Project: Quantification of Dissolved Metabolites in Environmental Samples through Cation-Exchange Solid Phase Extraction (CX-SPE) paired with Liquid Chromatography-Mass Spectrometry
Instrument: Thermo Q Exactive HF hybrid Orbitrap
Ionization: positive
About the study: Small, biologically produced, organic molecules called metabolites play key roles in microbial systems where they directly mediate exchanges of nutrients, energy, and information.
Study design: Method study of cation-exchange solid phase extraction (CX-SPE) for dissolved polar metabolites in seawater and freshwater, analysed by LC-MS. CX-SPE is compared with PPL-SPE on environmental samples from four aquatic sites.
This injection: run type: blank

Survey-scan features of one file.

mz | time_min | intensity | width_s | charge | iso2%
87.092 | 15.57 | 1.1e5 | 5 | - | -
241.971 | 15.58 | 2.6e4 | 11 | - | -
520.837 | 15.58 | 1.8e4 | 127 | - | -
292.036 | 15.65 | 2.2e4 | 377 | - | -
284.879 | 15.68 | 1.6e4 | 41 | - | -
79.042 | 15.72 | 1.6e4 | 27 | - | -
105.045 | 15.75 | 5.1e4 | 19 | - | -
328.844 | 15.75 | 1.6e4 | 86 | - | -
87.092 | 15.78 | 1.1e5 | 5 | - | -
245.079 | 15.82 | 1.9e4 | 202 | - | -
241.971 | 15.83 | 2.7e4 | 10 | - | -
213.094 | 15.83 | 1.8e4 | 39 | - | -
263.953 | 15.83 | 1.5e4 | 8 | - | -
268.250 | 15.88 | 1.6e4 | 179 | - | -
212.033 | 15.95 | 7.4e4 | 379 | - | -
158.986 | 15.97 | 2.3e4 | 4 | - | -
256.059 | 16.11 | 3.8e4 | 381 | - | -
405.200 | 16.13 | 3.0e4 | 311 | - | -
402.016 | 16.20 | 1.7e4 | 88 | - | -
105.045 | 16.23 | 4.4e4 | 5 | - | -
87.092 | 16.36 | 1.5e5 | 6 | - | -
162.907 | 16.36 | 1.6e4 | 50 | - | -
184.889 | 16.38 | 2.3e4 | 84 | - | -
105.045 | 16.43 | 5.0e4 | 17 | - | -
266.915 | 16.55 | 3.0e4 | 350 | - | -
304.900 | 16.61 | 2.6e4 | 234 | - | -
294.952 | 16.63 | 3.7e4 | 382 | - | -
112.062 | 16.63 | 3.1e4 | 15 | - | -
97.051 | 16.63 | 1.6e4 | 28 | - | -
144.081 | 16.63 | 1.5e4 | 40 | - | -
236.998 | 16.65 | 1.9e4 | 106 | - | -
105.045 | 16.66 | 4.6e4 | 17 | - | -
244.933 | 16.70 | 3.2e4 | 237 | - | -
198.124 | 16.70 | 2.0e4 | 191 | - | -
404.859 | 16.71 | 2.0e4 | 228 | - | -
391.961 | 16.78 | 1.7e4 | 171 | - | -
254.980 | 16.81 | 3.1e4 | 53 | - | -
172.976 | 16.81 | 1.7e4 | 60 | - | -
232.998 | 16.83 | 2.4e4 | 108 | - | -
126.970 | 16.84 | 6.0e4 | 121 | - | -
